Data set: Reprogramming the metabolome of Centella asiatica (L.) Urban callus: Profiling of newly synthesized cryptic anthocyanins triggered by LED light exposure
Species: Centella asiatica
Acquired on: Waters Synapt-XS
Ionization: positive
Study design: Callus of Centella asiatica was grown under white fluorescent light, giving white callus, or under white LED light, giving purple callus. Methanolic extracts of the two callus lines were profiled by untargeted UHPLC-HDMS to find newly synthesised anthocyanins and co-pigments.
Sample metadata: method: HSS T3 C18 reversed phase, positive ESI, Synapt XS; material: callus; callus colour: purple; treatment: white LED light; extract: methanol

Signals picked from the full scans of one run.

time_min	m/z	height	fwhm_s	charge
7.16	279.182	2.2e2	4	-
7.16	324.132	5.4e2	2	-
7.16	443.157	5.2e2	2	-
7.16	452.244	2.2e2	3	-
7.17	460.182	4.2e2	3	-
7.17	465.137	2.3e2	3	-
7.17	354.308	3.0e2	2	-
7.17	346.171	2.9e2	3	-
7.18	393.184	4.9e2	3	1
7.18	187.142	2.4e2	7	-
7.19	194.132	3.0e2	9	-
7.19	247.187	2.5e2	3	-
7.19	508.173	2.5e2	2	-
7.20	467.151	3.5e2	1	-
7.21	224.148	3.3e2	5	-
7.21	364.218	3.4e2	1	-
7.21	364.301	2.4e2	1	-
7.21	390.231	2.4e2	1	-
7.22	183.127	6.0e2	3	-
7.23	412.161	4.5e2	2	-
7.23	172.088	2.8e2	2	-
7.23	275.093	2.8e2	3	-
7.24	393.146	2.6e2	2	-
7.25	238.126	5.4e2	3	-
7.25	247.185	3.6e2	5	-
7.26	425.238	3.7e2	3	-
7.26	440.248	3.4e2	3	-
7.26	174.142	2.2e2	7	-
7.27	354.311	2.6e2	6	-
7.27	196.088	2.6e2	2	-
7.27	425.142	6.9e2	3	-
7.27	404.212	4.9e2	2	-
7.27	181.144	2.4e2	1	-
7.27	407.128	2.2e2	2	-
7.28	398.199	5.9e2	3	1
7.28	443.147	3.3e2	1	-
7.28	407.132	2.6e2	3	-
7.29	398.206	4.0e2	1	-
7.29	224.147	3.6e2	8	-
7.29	318.118	6.2e2	3	-
